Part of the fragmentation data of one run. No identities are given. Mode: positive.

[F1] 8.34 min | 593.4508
[221.1381,18]
[199.1248,13]
[190.1197,10]
[188.1029,13]
[177.1119,55]
[168.1066,19]
[166.0902,13]
[155.0986,24]
[146.0930,39]
[144.0760,17]
[133.0853,100]
[124.0798,66]
[117.0899,14]
[102.0662,60]

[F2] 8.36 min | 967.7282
[485.3788,21]
[484.3717,80]
[254.1395,21]
[177.1119,50]
[166.0896,34]
[157.1232,20]
[147.1114,20]
[146.0935,26]
[133.0853,100]
[131.0722,21]
[124.0795,40]
[117.0911,35]
[102.0661,26]
[99.0795,30]

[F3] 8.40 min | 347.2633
[340.2586,12]
[290.7247,15]
[235.1809,17]
[234.1829,34]
[227.1750,12]
[210.1486,13]
[199.1807,7]
[196.1338,4]
[164.1454,12]
[157.1373,5]
[128.1070,4]
[114.0904,4]
[105.0687,6]
[100.1110,100]

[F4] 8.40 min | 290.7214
[289.0844,5]
[227.1772,6]
[211.1437,10]
[199.1809,5]
[174.0197,7]
[173.0275,7]
[172.0252,100]
[157.1383,13]
[143.9933,13]
[129.1028,4]
[128.1066,8]
[114.0906,4]
[101.1148,12]
[100.1111,54]

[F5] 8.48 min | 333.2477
[327.2471,21]
[326.2433,86]
[318.0792,17]
[317.0744,97]
[277.2115,14]
[276.7097,52]
[239.0273,11]
[220.1675,100]
[213.1599,32]
[196.1334,31]
[185.1640,18]
[150.1293,37]
[142.0861,28]
[114.0903,43]

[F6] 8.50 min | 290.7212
[288.2877,17]
[274.0327,12]
[227.1743,13]
[213.1591,8]
[210.1475,11]
[199.1763,13]
[185.1621,8]
[172.0247,100]
[157.1371,23]
[143.9937,13]
[128.1060,10]
[115.0548,8]
[101.1142,12]
[100.1107,100]

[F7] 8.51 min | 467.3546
[326.2678,7]
[298.2740,46]
[280.2634,8]
[246.1802,5]
[147.1126,100]
[130.0854,52]
[129.1020,21]
[100.1106,5]

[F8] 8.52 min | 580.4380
[221.1380,8]
[210.1480,9]
[188.1016,7]
[177.1119,36]
[168.1071,8]
[166.0907,11]
[155.0983,17]
[146.0935,30]
[144.0762,15]
[133.0852,100]
[124.0796,57]
[117.0901,10]
[102.0664,71]
[99.0790,10]

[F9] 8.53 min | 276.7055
[235.1114,17]
[220.0882,100]
[205.1021,17]
[204.0933,5]
[203.0861,16]
[192.0931,38]
[191.0856,9]
[190.0771,5]

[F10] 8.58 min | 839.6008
[679.5109,8]
[566.4266,18]
[453.3427,27]
[440.3307,10]
[439.3270,41]
[340.2592,34]
[327.2462,20]
[326.2436,100]
[227.1754,7]
[213.1597,15]
[210.1481,13]
[196.1333,15]
[185.1644,8]
[133.0856,11]

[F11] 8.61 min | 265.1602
[220.0886,52]
[205.0953,37]
[202.0772,26]
[193.0962,63]
[192.0935,100]
[191.1628,30]
[191.0845,84]
[172.1132,55]
[172.0202,30]
[157.0609,30]
[125.0343,26]
[115.0518,45]
[103.0540,39]
[97.9675,26]

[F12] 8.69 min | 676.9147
[326.2443,15]
[210.1154,9]
[199.1252,9]
[188.1026,11]
[177.1122,37]
[166.0896,20]
[155.0986,12]
[146.0928,30]
[144.0766,24]
[133.0856,100]
[129.1012,9]
[124.0793,45]
[117.0896,19]
[102.0664,55]

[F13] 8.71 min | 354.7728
[227.1761,4]
[224.1643,5]
[210.1480,4]
[199.1808,6]
[164.1454,5]
[101.1144,6]
[100.1109,100]

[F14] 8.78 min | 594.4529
[221.1389,10]
[177.1121,38]
[168.1066,10]
[166.0894,8]
[155.0985,17]
[146.0930,28]
[144.0767,13]
[134.0882,5]
[133.0854,100]
[131.0701,8]
[124.0799,65]
[117.0902,10]
[102.0663,70]
[99.0796,9]

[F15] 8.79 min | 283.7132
[235.1111,14]
[231.0805,4]
[221.0914,19]
[220.0878,100]
[205.1001,14]
[204.0913,6]
[203.0852,15]
[192.0927,35]
[191.0848,5]

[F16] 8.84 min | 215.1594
[211.1424,23]
[207.0748,19]
[204.0928,24]
[192.0941,31]
[191.0874,100]
[189.0702,20]
[186.0900,14]
[161.9890,16]
[154.0709,14]
[113.9629,15]
[111.0578,15]
[109.0993,15]
[100.0721,18]
[95.0533,20]

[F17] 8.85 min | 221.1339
[203.0888,10]
[192.0936,30]
[191.0846,100]
[190.0751,20]
[150.9595,6]
[149.0435,6]
[136.9513,7]
[134.9569,9]
[123.0202,9]
[121.0373,6]
[118.9241,6]
[117.0591,7]
[107.0481,9]
[104.9293,9]

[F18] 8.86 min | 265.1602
[250.9538,6]
[219.0803,13]
[194.1039,6]
[193.1026,17]
[192.0915,9]
[191.0848,38]
[178.0767,18]
[165.0697,6]
[158.0594,11]
[140.0493,6]
[116.0571,11]
[115.0535,100]
[106.0644,6]
[105.0327,10]

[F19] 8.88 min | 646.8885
[221.1385,20]
[210.1167,11]
[199.1240,16]
[188.1035,15]
[177.1122,61]
[168.1065,17]
[166.0889,15]
[155.0987,21]
[146.0930,41]
[144.0762,25]
[133.0851,100]
[124.0796,60]
[117.0902,22]
[102.0667,50]

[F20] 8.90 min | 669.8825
[469.3005,52]
[356.2178,78]
[328.2222,30]
[221.1378,21]
[188.1037,20]
[177.1118,59]
[168.1068,23]
[155.0986,28]
[146.0934,32]
[144.0765,24]
[133.0851,100]
[129.1014,26]
[124.0801,53]
[102.0667,43]

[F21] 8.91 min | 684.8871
[680.8714,19]
[483.3170,26]
[370.2334,59]
[326.2433,19]
[271.1642,26]
[253.1543,38]
[177.1121,57]
[155.0984,19]
[146.0931,36]
[144.0763,22]
[133.0854,100]
[124.0797,47]
[117.0901,34]
[102.0665,43]

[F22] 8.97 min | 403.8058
[354.2756,9]
[340.2590,24]
[290.7249,12]
[235.1802,11]
[234.1832,17]
[227.1757,14]
[213.1600,7]
[210.1487,13]
[196.1329,7]
[157.1373,7]
[142.0859,6]
[128.1064,7]
[114.0906,9]
[100.1109,100]

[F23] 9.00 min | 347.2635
[340.2593,38]
[326.2421,7]
[291.2249,10]
[290.7255,15]
[234.1843,12]
[227.1759,40]
[213.1584,6]
[210.1491,14]
[185.1660,7]
[142.0849,13]
[129.1029,9]
[128.1071,7]
[114.0894,10]
[100.1110,100]

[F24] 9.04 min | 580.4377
[221.1395,9]
[188.1032,9]
[177.1120,39]
[168.1071,11]
[166.0898,15]
[155.0983,16]
[146.0931,36]
[144.0764,19]
[133.0854,100]
[124.0799,72]
[117.0903,14]
[115.0746,10]
[102.0664,80]
[99.0793,10]

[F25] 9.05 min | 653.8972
[221.1385,21]
[199.1252,15]
[190.1197,10]
[188.1031,16]
[177.1118,56]
[168.1065,21]
[166.0896,20]
[155.0982,22]
[146.0934,39]
[144.0762,22]
[133.0854,100]
[124.0798,64]
[117.0903,23]
[102.0664,56]

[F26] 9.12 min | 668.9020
[469.3009,51]
[370.2328,29]
[356.2179,81]
[328.2235,29]
[239.1384,27]
[200.1280,28]
[177.1119,53]
[168.1067,25]
[146.0931,37]
[133.0853,100]
[129.1013,24]
[124.0799,68]
[117.0907,22]
[102.0667,45]

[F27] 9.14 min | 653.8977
[455.2862,20]
[356.2180,39]
[328.2234,17]
[221.1388,23]
[210.1159,13]
[199.1246,18]
[177.1119,51]
[168.1070,23]
[155.0985,19]
[146.0930,35]
[133.0852,100]
[124.0799,65]
[117.0904,32]
[102.0666,48]

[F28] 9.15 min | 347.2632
[329.6744,12]
[326.2409,20]
[306.1505,47]
[213.1584,23]
[150.1295,14]
[147.0423,28]
[142.0865,13]
[131.0145,11]
[129.1050,16]
[114.0897,12]
[107.0479,100]
[104.0500,16]
[100.1114,46]
[97.0636,18]

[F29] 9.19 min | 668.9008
[370.2332,20]
[271.1650,13]
[253.1543,30]
[221.1383,13]
[182.1181,17]
[177.1119,29]
[166.0894,21]
[155.0979,14]
[146.0931,34]
[144.0762,27]
[133.0852,100]
[124.0799,55]
[117.0902,43]
[102.0664,60]

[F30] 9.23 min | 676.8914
[483.3180,31]
[370.2339,69]
[342.2391,19]
[271.1655,30]
[253.1549,55]
[221.1383,19]
[177.1122,51]
[146.0934,30]
[144.0765,22]
[133.0854,100]
[124.0799,45]
[117.0904,20]
[102.0662,46]
[99.0797,18]

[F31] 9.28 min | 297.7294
[207.0810,15]
[180.0883,4]
[179.0855,33]
[178.0776,12]
[175.0380,5]
[106.0362,5]
[105.0326,100]

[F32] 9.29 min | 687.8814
[221.1385,13]
[210.1164,11]
[188.1025,17]
[177.1124,43]
[168.1069,12]
[166.0900,19]
[155.0988,14]
[146.0932,28]
[144.0761,23]
[133.0853,100]
[124.0800,59]
[117.0902,25]
[102.0664,62]
[99.0793,14]

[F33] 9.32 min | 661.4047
[469.3025,24]
[356.2177,37]
[328.2232,21]
[221.1383,20]
[177.1125,55]
[168.1064,19]
[166.0896,19]
[155.0986,19]
[146.0937,32]
[144.0762,25]
[133.0854,100]
[124.0799,60]
[117.0901,30]
[102.0664,49]

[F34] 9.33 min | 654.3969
[342.2018,26]
[225.1232,17]
[221.1381,27]
[188.1035,15]
[177.1122,54]
[168.1069,21]
[166.0899,21]
[155.0986,28]
[146.0931,35]
[144.0764,27]
[133.0854,100]
[124.0800,62]
[117.0906,28]
[102.0663,48]

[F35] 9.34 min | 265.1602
[262.0362,19]
[220.0887,43]
[215.0402,47]
[214.0338,28]
[203.0867,16]
[192.0938,100]
[191.0849,86]
[172.0383,15]
[152.0698,26]
[142.0573,14]
[136.0996,14]
[129.1020,21]
[116.9819,17]
[103.0171,16]

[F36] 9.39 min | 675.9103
[483.3170,45]
[437.1944,22]
[370.2344,75]
[342.2382,30]
[221.1388,26]
[214.1442,20]
[177.1122,58]
[155.0989,25]
[146.0933,42]
[133.0853,100]
[129.1017,23]
[124.0800,53]
[117.0902,34]
[102.0664,53]

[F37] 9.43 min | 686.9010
[684.3982,11]
[683.8954,41]
[683.3940,74]
[682.8922,100]
[660.8800,5]
[370.2335,6]
[356.2178,5]
[253.1551,7]
[177.1128,5]
[133.0857,10]
[129.1013,6]
[124.0803,6]
[102.0664,7]

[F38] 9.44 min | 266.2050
[219.0811,20]
[203.0850,7]
[202.0759,10]
[192.0893,16]
[191.0849,100]
[190.0760,11]
[189.0697,7]
[178.0787,8]
[165.0701,9]
[159.0441,10]
[131.0488,9]
[115.0538,43]
[105.0334,7]
[103.0536,7]

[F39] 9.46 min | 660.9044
[561.8516,14]
[561.3497,22]
[470.3048,14]
[469.3016,58]
[357.2210,18]
[356.2177,100]
[329.1825,11]
[328.2229,37]
[257.1496,12]
[239.1391,25]
[200.1280,19]
[172.1333,11]
[133.0854,12]
[129.1016,24]

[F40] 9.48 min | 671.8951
[671.9005,52]
[572.3428,22]
[469.3028,22]
[356.2178,45]
[339.1227,66]
[293.0809,43]
[265.0854,47]
[177.1120,58]
[155.0983,24]
[146.0934,36]
[133.0854,100]
[124.0798,53]
[117.0902,28]
[102.0664,46]

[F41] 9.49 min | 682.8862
[682.8918,100]
[680.8875,11]
[680.3851,21]
[679.8841,25]
[177.1122,29]
[168.1071,9]
[157.1224,10]
[155.0986,11]
[146.0928,19]
[133.0853,57]
[124.0799,26]
[117.0901,13]
[102.0662,24]
[99.0796,12]

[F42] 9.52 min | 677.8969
[569.3471,30]
[483.3167,90]
[384.2488,82]
[370.2336,78]
[356.2548,25]
[342.2383,27]
[285.1810,44]
[271.1652,26]
[267.1696,63]
[253.1544,59]
[177.1121,49]
[133.0852,100]
[124.0798,36]
[102.0664,33]

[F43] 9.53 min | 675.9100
[483.3178,97]
[384.2487,90]
[370.2335,100]
[356.2535,29]
[342.2381,30]
[285.1811,39]
[271.1646,44]
[267.1701,70]
[253.1543,66]
[177.1127,47]
[146.0930,32]
[133.0853,94]
[124.0796,52]
[102.0663,32]

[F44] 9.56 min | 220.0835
[193.0958,5]
[192.0915,34]
[191.0853,100]
[190.0770,13]
[189.0697,16]
[165.0697,10]

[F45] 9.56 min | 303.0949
[303.0970,7]
[236.1154,10]
[222.0963,18]
[221.0919,100]
[220.0862,18]
[206.1034,25]
[205.0977,10]
[204.0883,25]
[203.0833,13]
[194.0996,12]
[193.0965,53]
[192.0891,38]
[191.0830,10]
[105.0339,7]

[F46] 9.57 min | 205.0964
[205.1003,66]
[203.0849,100]
[202.0775,95]
[191.0809,7]
[190.0771,50]
[189.0698,36]
[178.0778,22]
[165.0700,13]
[155.0599,48]
[142.0411,8]
[128.0608,24]
[127.0534,38]
[126.0456,6]
[115.0532,6]

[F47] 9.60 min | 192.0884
[192.0918,100]
[190.0767,51]
[189.0700,90]
[166.0735,7]
[165.0698,48]
[152.0618,6]
[115.0534,7]

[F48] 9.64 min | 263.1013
[221.0916,12]
[220.0877,73]
[219.0806,8]
[204.0923,8]
[203.0848,24]
[202.0781,25]
[193.0961,13]
[192.0930,100]
[191.0853,100]
[190.0769,6]
[165.0698,4]
[115.0543,5]
[105.0323,5]

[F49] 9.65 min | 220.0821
[193.0965,5]
[192.0919,34]
[191.0857,100]
[190.0767,10]
[189.0700,14]
[165.0700,10]

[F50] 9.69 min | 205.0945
[203.0853,100]
[202.0773,68]
[191.0841,11]
[190.0770,41]
[189.0701,30]
[178.0777,18]
[165.0697,15]
[156.0612,9]
[155.0594,38]
[142.0408,7]
[128.0611,21]
[127.0536,27]
[115.0537,10]
[114.0452,9]

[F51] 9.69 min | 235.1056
[221.0910,9]
[220.0883,94]
[219.0811,25]
[204.0917,33]
[203.0851,40]
[202.0766,100]
[201.0667,9]
[192.0906,37]
[191.0861,73]
[190.0758,13]
[189.0707,9]
[165.0691,21]
[115.0531,14]
[105.0322,12]

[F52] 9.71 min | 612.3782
[330.2648,12]
[221.1382,20]
[199.1255,12]
[177.1122,64]
[168.1066,20]
[166.0899,14]
[155.0981,26]
[146.0933,41]
[144.0767,17]
[133.0853,100]
[124.0799,68]
[117.0902,27]
[102.0664,53]
[99.0792,12]

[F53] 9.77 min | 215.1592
[192.0934,36]
[191.0857,100]
[190.0788,14]
[189.0700,12]
[165.0693,9]
[129.0667,6]
[115.0535,13]
[98.0593,5]

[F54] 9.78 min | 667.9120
[385.3424,22]
[221.1386,23]
[199.1258,15]
[177.1125,53]
[168.1071,21]
[166.0902,15]
[155.0981,24]
[146.0934,34]
[144.0767,20]
[133.0853,100]
[124.0802,47]
[117.0903,38]
[102.0665,52]
[99.0794,20]

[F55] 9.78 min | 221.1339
[204.0932,7]
[202.0788,4]
[192.0912,39]
[191.0859,100]
[190.0775,18]
[189.0704,19]
[165.0707,8]

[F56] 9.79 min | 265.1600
[262.0334,13]
[231.9887,10]
[220.0888,48]
[219.0817,7]
[215.0387,16]
[214.0313,63]
[204.0928,9]
[203.0848,19]
[202.0774,17]
[193.0955,20]
[192.0928,100]
[191.0853,82]
[159.0261,14]
[115.0524,16]

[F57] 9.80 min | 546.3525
[226.2175,14]
[189.1232,58]
[177.1112,30]
[166.0899,13]
[155.0985,10]
[146.0931,28]
[144.0760,19]
[133.0852,100]
[126.0907,26]
[124.0803,61]
[117.0904,17]
[104.0509,10]
[102.0664,71]
[99.0788,12]

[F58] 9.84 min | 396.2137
[396.2180,100]
[265.1778,24]
[235.1162,7]
[231.0778,8]
[221.0876,9]
[220.0866,22]
[172.0413,9]
[161.1264,15]
[156.0764,23]
[150.0593,6]
[150.0311,10]
[126.0356,8]
[110.0706,6]
[100.1138,9]

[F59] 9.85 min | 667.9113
[370.2334,12]
[221.1385,18]
[199.1252,12]
[188.1022,10]
[177.1120,48]
[168.1065,22]
[166.0902,14]
[155.0990,27]
[146.0932,29]
[144.0768,18]
[133.0853,100]
[124.0799,58]
[117.0902,27]
[102.0665,55]

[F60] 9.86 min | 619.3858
[483.3169,21]
[370.2338,41]
[342.2384,22]
[253.1551,16]
[221.1381,19]
[214.1436,17]
[177.1124,49]
[168.1064,18]
[155.0983,20]
[146.0934,36]
[133.0854,100]
[124.0801,66]
[117.0904,26]
[102.0664,55]

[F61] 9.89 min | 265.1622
[220.0884,34]
[219.0787,19]
[205.0983,10]
[204.0893,8]
[203.0853,12]
[202.0787,11]
[199.2257,9]
[192.0925,77]
[191.0859,100]
[190.0715,7]
[120.0926,7]
[120.0801,7]
[97.9661,13]
[95.0837,9]

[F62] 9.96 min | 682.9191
[384.2490,29]
[370.2330,19]
[271.1646,20]
[267.1703,45]
[253.1551,28]
[196.1331,18]
[177.1124,39]
[155.0983,18]
[146.0932,27]
[144.0761,25]
[133.0854,100]
[124.0798,54]
[117.0904,23]
[102.0663,70]

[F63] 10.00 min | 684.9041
[483.3171,17]
[384.2490,24]
[370.2336,42]
[253.1548,29]
[221.1384,20]
[177.1124,59]
[168.1066,17]
[155.0986,19]
[146.0935,36]
[133.0853,100]
[124.0797,54]
[117.0901,30]
[102.0665,49]
[99.0794,17]

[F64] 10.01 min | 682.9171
[483.3177,18]
[384.2491,19]
[370.2338,32]
[253.1546,30]
[221.1381,20]
[177.1122,46]
[168.1066,17]
[155.0986,20]
[146.0931,35]
[144.0764,19]
[133.0854,100]
[124.0799,53]
[117.0904,25]
[102.0663,48]

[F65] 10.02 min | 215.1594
[203.0831,4]
[192.0925,28]
[191.0856,100]
[190.0768,5]
[189.0717,14]
[165.0692,8]
[142.0388,11]
[128.0618,5]
[115.0566,6]
[114.0454,4]
[98.0594,8]

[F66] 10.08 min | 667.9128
[568.8592,12]
[568.3582,19]
[483.3167,48]
[371.2364,23]
[370.2336,100]
[342.2385,28]
[271.1653,43]
[253.1548,70]
[177.1121,24]
[146.0935,16]
[133.0854,46]
[124.0796,24]
[117.0898,14]
[102.0664,23]

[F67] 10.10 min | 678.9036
[678.9064,31]
[370.2346,30]
[271.1657,18]
[253.1548,24]
[221.1390,20]
[177.1126,60]
[168.1068,20]
[155.0987,24]
[146.0932,34]
[144.0763,19]
[133.0854,100]
[124.0800,62]
[117.0902,34]
[102.0664,53]

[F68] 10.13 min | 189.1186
[187.0786,37]
[170.9746,41]
[163.0829,35]
[156.0426,28]
[152.0651,70]
[135.0434,100]
[128.9529,38]
[128.0603,33]
[120.0781,30]
[117.9313,33]
[114.0919,30]
[107.0465,40]
[103.9946,49]
[100.9406,31]

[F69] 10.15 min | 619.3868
[483.3175,37]
[370.2337,75]
[342.2385,25]
[271.1654,43]
[253.1547,68]
[232.1297,20]
[221.1384,20]
[177.1122,56]
[155.0988,29]
[146.0930,43]
[133.0854,100]
[124.0800,69]
[117.0902,26]
[102.0665,58]

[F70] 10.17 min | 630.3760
[253.1547,9]
[221.1388,10]
[177.1122,36]
[168.1070,12]
[166.0896,12]
[155.0987,18]
[146.0937,29]
[144.0765,13]
[133.0853,100]
[131.0696,10]
[124.0797,66]
[117.0902,23]
[115.0745,10]
[102.0666,85]

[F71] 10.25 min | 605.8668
[580.3843,16]
[261.1600,8]
[177.1124,36]
[168.1065,11]
[166.0902,13]
[155.0978,18]
[146.0932,33]
[144.0765,13]
[133.0855,100]
[131.0703,8]
[124.0801,70]
[117.0904,26]
[115.0747,9]
[102.0666,80]

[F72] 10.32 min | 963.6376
[609.3817,34]
[608.3777,100]
[188.1027,14]
[177.1122,37]
[168.1071,13]
[166.0908,16]
[146.0935,18]
[144.0762,21]
[133.0856,81]
[124.0799,19]
[117.0900,27]
[115.0737,14]
[102.0661,19]
[99.0793,17]

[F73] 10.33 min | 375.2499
[338.2416,7]
[306.2422,11]
[287.0684,9]
[276.1057,6]
[266.1882,11]
[265.1770,100]
[220.0850,8]
[170.0533,6]
[154.0865,8]
[129.0551,13]
[108.0758,7]
[104.0534,6]
[95.0844,9]
[95.0667,6]

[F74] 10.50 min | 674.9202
[221.1384,20]
[199.1251,13]
[188.1034,11]
[177.1122,54]
[168.1068,17]
[166.0901,12]
[155.0985,22]
[146.0933,35]
[144.0763,15]
[133.0854,100]
[124.0798,58]
[117.0902,28]
[102.0664,55]
[99.0794,9]

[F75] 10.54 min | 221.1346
[219.0811,7]
[203.0849,8]
[193.0980,11]
[192.0919,33]
[191.0852,100]
[190.0752,6]
[189.0696,9]
[165.0706,11]
[146.0589,6]
[141.0692,6]
[123.0116,5]
[120.0805,6]
[106.0714,6]
[95.0836,7]

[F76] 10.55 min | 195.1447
[192.0903,30]
[191.0853,100]
[190.0792,20]
[169.1308,20]
[164.1107,20]
[156.0855,14]
[154.0734,42]
[153.0672,17]
[151.0576,16]
[141.1402,17]
[124.1091,22]
[122.0596,17]
[100.0153,17]
[98.0593,50]

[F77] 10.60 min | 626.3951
[384.2499,17]
[267.1699,14]
[221.1385,23]
[199.1253,15]
[177.1124,54]
[168.1070,19]
[166.0905,10]
[155.0986,27]
[146.0932,36]
[144.0763,14]
[133.0854,100]
[124.0801,62]
[117.0902,26]
[102.0665,55]

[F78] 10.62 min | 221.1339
[203.0890,6]
[192.0919,58]
[191.0860,100]
[190.0790,18]
[189.0701,21]
[178.0776,6]
[165.0694,10]
[161.0983,6]
[157.9765,5]
[142.0383,8]
[138.9614,6]
[134.9768,8]
[122.0429,7]
[115.0538,5]

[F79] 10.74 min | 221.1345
[208.1100,9]
[204.0935,19]
[203.0859,16]
[193.0981,9]
[192.0924,60]
[191.0860,100]
[190.0760,22]
[189.0702,27]
[165.0684,24]
[148.0360,10]
[137.9601,13]
[122.0263,10]
[115.0544,22]
[98.0615,8]

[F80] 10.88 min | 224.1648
[205.0993,18]
[192.0902,67]
[191.0845,100]
[190.0748,24]
[189.0708,20]
[168.9533,14]
[166.0721,20]
[142.0414,14]
[137.0894,14]
[130.9373,17]
[118.9399,15]
[101.9480,18]
[97.0745,14]
[95.9699,16]

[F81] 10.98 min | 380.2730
[380.2769,100]
[354.2322,2]
[280.2682,1]
[268.1963,2]
[267.1933,16]
[212.0582,1]
[196.0959,1]
[188.0621,1]
[170.0505,3]
[154.0847,1]
[142.0530,1]
[132.1018,1]
[124.0425,1]
[97.9907,1]

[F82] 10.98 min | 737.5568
[381.2805,21]
[380.2770,100]
[188.1031,5]
[177.1122,19]
[168.1072,6]
[166.0902,7]
[155.0986,7]
[146.0935,14]
[144.0766,8]
[133.0854,49]
[124.0799,26]
[117.0902,13]
[115.0746,6]
[102.0665,27]

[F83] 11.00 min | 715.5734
[358.2953,27]
[221.1384,11]
[177.1122,39]
[168.1072,11]
[166.0902,12]
[155.0988,15]
[146.0934,30]
[144.0768,15]
[133.0854,100]
[132.1013,26]
[124.0799,57]
[117.0902,25]
[115.0746,11]
[102.0665,60]

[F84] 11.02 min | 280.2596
[221.0919,18]
[220.0883,100]
[219.0797,8]
[205.0999,14]
[204.0918,14]
[203.0851,25]
[202.0777,19]
[193.0966,13]
[192.0930,89]
[191.0853,65]
[190.0793,7]
[155.0595,8]
[115.0527,10]
[105.0328,5]

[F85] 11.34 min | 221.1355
[219.0802,11]
[204.0932,13]
[193.0935,11]
[192.0918,50]
[191.0863,100]
[190.0752,17]
[166.0570,9]
[144.0855,9]
[142.0639,11]
[135.9806,12]
[131.0403,17]
[122.9421,12]
[115.0533,19]
[104.9091,11]

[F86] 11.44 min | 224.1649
[192.0911,31]
[191.0854,100]
[190.0804,14]
[181.0817,20]
[165.1074,14]
[160.9167,14]
[158.0512,18]
[144.0900,15]
[140.0363,15]
[138.1113,18]
[124.9395,15]
[123.1137,18]
[107.0478,17]
[105.0433,28]

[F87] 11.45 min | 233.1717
[208.0982,42]
[205.0947,60]
[202.0785,65]
[192.0949,58]
[170.1534,100]
[169.0652,69]
[143.9465,54]
[126.9682,96]
[125.0722,60]
[115.0762,56]
[109.9902,52]
[101.9547,44]
[101.0598,42]
[100.0732,56]

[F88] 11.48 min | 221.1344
[202.0768,12]
[193.0985,19]
[192.0902,40]
[191.0859,100]
[189.0667,20]
[169.0323,9]
[165.0693,8]
[164.0582,17]
[149.0700,8]
[143.9946,10]
[126.0313,12]
[123.0161,10]
[116.0467,9]
[107.0492,17]

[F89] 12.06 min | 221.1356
[218.1045,10]
[204.0933,9]
[193.1214,7]
[193.0945,5]
[192.0900,34]
[191.0852,100]
[190.1106,7]
[189.0686,8]
[181.0979,9]
[165.0745,8]
[164.9619,5]
[103.0518,6]
[98.9852,11]
[96.9334,9]

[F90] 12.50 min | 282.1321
[252.1265,100]
[243.1198,16]
[231.1205,25]
[229.1223,25]
[223.1215,12]
[222.1147,71]
[220.0885,36]
[215.1072,26]
[214.0992,32]
[207.0922,25]
[203.0858,14]
[200.0846,12]
[192.0924,41]
[191.0856,24]

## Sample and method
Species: Photorhabdus or Xenorhabdus
MS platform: impact
Preparation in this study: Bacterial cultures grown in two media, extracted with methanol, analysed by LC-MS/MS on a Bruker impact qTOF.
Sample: extract: methanol; method: Bruker impact qTOF LC-MS/MS; material: bacterial culture extract
Study: PhotoXeno Thai screen
